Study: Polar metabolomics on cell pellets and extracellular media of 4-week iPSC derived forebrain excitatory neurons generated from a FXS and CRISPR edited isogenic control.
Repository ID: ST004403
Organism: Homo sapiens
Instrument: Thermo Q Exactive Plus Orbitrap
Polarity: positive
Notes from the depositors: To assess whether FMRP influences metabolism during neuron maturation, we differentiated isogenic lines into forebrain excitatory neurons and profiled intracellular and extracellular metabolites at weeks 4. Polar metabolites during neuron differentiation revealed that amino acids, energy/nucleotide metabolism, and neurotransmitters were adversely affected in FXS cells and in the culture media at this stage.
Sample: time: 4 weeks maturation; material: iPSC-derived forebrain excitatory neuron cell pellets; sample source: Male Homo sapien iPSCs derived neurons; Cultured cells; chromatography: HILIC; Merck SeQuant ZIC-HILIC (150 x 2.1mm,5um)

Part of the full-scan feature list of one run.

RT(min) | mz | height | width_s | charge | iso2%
2.07 | 267.123 | 4.1e6 | 10 | 1 | -
2.07 | 243.183 | 3.9e6 | 10 | 2 | -
2.07 | 121.065 | 2.6e6 | 9 | 1 | -
2.07 | 119.050 | 2.0e6 | 10 | - | -
2.07 | 538.163 | 1.7e6 | 27 | - | -
2.07 | 118.065 | 1.4e6 | 11 | - | -
2.07 | 91.055 | 1.1e6 | 16 | - | -
2.07 | 448.233 | 1.1e6 | 20 | 1 | -
2.07 | 113.060 | 1.0e6 | 23 | - | -
2.07 | 369.170 | 9.9e5 | 10 | 1 | -
2.10 | 470.144 | 2.9e7 | 10 | 1 | 3
2.10 | 283.118 | 3.3e6 | 13 | 1 | -
2.10 | 685.204 | 1.6e6 | 31 | - | -
2.10 | 228.196 | 1.4e6 | 23 | - | -
2.10 | 403.175 | 1.3e6 | 13 | 1 | -
2.10 | 265.047 | 1.0e6 | 11 | - | -
2.12 | 735.573 | 6.6e6 | 26 | 1 | 5
2.12 | 316.212 | 5.4e6 | 13 | 1 | -
2.12 | 703.575 | 3.8e6 | 23 | 1 | 12
2.12 | 206.104 | 3.7e6 | 13 | 1 | -
2.12 | 328.233 | 3.5e6 | 11 | 1 | 12
2.12 | 254.160 | 2.4e6 | 11 | - | -
2.12 | 136.062 | 1.8e6 | 16 | - | -
2.12 | 255.159 | 1.3e6 | 10 | - | -
2.12 | 298.186 | 1.1e6 | 10 | - | -
2.12 | 746.569 | 1.0e6 | 23 | - | -
2.15 | 284.207 | 2.2e8 | 10 | 1 | 1
2.15 | 267.180 | 1.5e7 | 10 | 1 | 2
2.15 | 789.620 | 1.6e6 | 30 | - | -
2.15 | 245.136 | 1.4e6 | 14 | - | -
2.15 | 305.136 | 1.4e6 | 10 | - | -
2.15 | 261.110 | 1.1e6 | 11 | - | -
2.15 | 177.112 | 1.1e6 | 21 | - | -
2.15 | 401.160 | 9.7e5 | 11 | - | -
2.17 | 240.181 | 6.5e8 | 10 | 1 | 1
2.17 | 223.154 | 1.5e8 | 10 | 1 | 1
2.17 | 103.076 | 3.6e7 | 11 | 1 | -
2.17 | 147.102 | 1.6e7 | 10 | 1 | -
2.17 | 268.212 | 1.5e7 | 9 | 1 | -
2.17 | 241.178 | 2.9e6 | 10 | - | -
2.17 | 191.128 | 2.0e6 | 10 | - | -
2.17 | 312.238 | 2.0e6 | 9 | - | -
2.17 | 731.606 | 1.9e6 | 26 | 1 | -
2.19 | 684.203 | 2.7e6 | 28 | - | -
2.19 | 408.188 | 1.5e6 | 14 | 1 | -
2.19 | 241.165 | 1.3e6 | 13 | - | -
2.19 | 97.065 | 1.2e6 | 27 | - | -
2.22 | 86.097 | 2.9e6 | 14 | - | -
2.22 | 123.081 | 2.3e6 | 27 | - | -
2.22 | 289.162 | 1.6e6 | 14 | - | -
2.26 | 270.191 | 5.5e6 | 11 | 1 | -
2.26 | 496.340 | 1.3e6 | 10 | 1 | -
2.29 | 253.165 | 5.4e6 | 11 | 1 | -
2.29 | 686.203 | 1.0e6 | 28 | - | -
2.31 | 209.139 | 6.0e7 | 11 | 1 | 1
2.31 | 226.165 | 1.1e7 | 11 | 1 | -
2.31 | 226.180 | 3.6e6 | 9 | 1 | -
2.31 | 254.196 | 1.4e6 | 14 | - | -
2.33 | 244.191 | 2.1e6 | 9 | - | -
2.33 | 758.222 | 1.2e6 | 59 | 1 | 48
2.38 | 156.138 | 1.6e6 | 16 | 1 | -
2.41 | 165.112 | 2.8e7 | 7 | 1 | 1
2.41 | 182.139 | 5.5e6 | 10 | 1 | -
2.41 | 302.196 | 5.1e6 | 6 | 1 | -
2.41 | 133.086 | 3.0e6 | 14 | 1 | 8
2.41 | 89.060 | 1.8e6 | 14 | - | -
2.41 | 130.086 | 1.6e6 | 17 | - | -
2.41 | 161.096 | 1.5e6 | 20 | 1 | -
2.41 | 558.248 | 1.3e6 | 6 | - | -
2.41 | 186.113 | 1.2e6 | 9 | - | -
2.41 | 239.139 | 1.0e6 | 9 | - | -
2.43 | 177.128 | 3.3e6 | 19 | - | -
2.43 | 239.149 | 1.6e6 | 9 | 1 | -
2.43 | 369.352 | 1.5e6 | 9 | 1 | -
2.43 | 203.092 | 1.4e6 | 7 | - | -
2.43 | 137.046 | 1.3e6 | 7 | - | -
2.43 | 163.112 | 9.3e5 | 16 | - | -
2.45 | 400.102 | 1.7e7 | 11 | 1 | 2
2.45 | 222.116 | 4.7e6 | 26 | 1 | -
2.45 | 171.113 | 3.5e6 | 27 | 1 | -
2.45 | 171.149 | 3.1e6 | 50 | - | -
2.45 | 195.123 | 2.9e6 | 17 | 1 | -
2.45 | 116.071 | 2.1e6 | 74 | - | -
2.45 | 104.071 | 1.2e6 | 29 | - | -
2.45 | 307.115 | 1.0e6 | 14 | 1 | -
2.48 | 86.097 | 4.9e6 | 21 | 1 | -
2.48 | 104.107 | 3.0e6 | 37 | 1 | -
2.50 | 330.191 | 1.2e6 | 14 | 1 | -
2.50 | 90.092 | 9.8e5 | 70 | - | -
2.60 | 113.108 | 1.5e6 | 40 | - | -
2.62 | 98.072 | 2.0e6 | 135 | - | -
2.62 | 178.123 | 1.9e6 | 46 | - | -
2.62 | 97.077 | 1.5e6 | 54 | - | -
2.62 | 112.087 | 1.3e6 | 42 | - | -
2.62 | 72.081 | 1.2e6 | 34 | - | -
2.62 | 122.072 | 1.1e6 | 138 | 1 | -
2.62 | 74.061 | 9.0e5 | 158 | - | -
2.64 | 338.146 | 2.8e6 | 34 | 1 | -
2.67 | 114.092 | 2.4e6 | 24 | - | -
2.72 | 171.149 | 3.0e6 | 10 | - | -
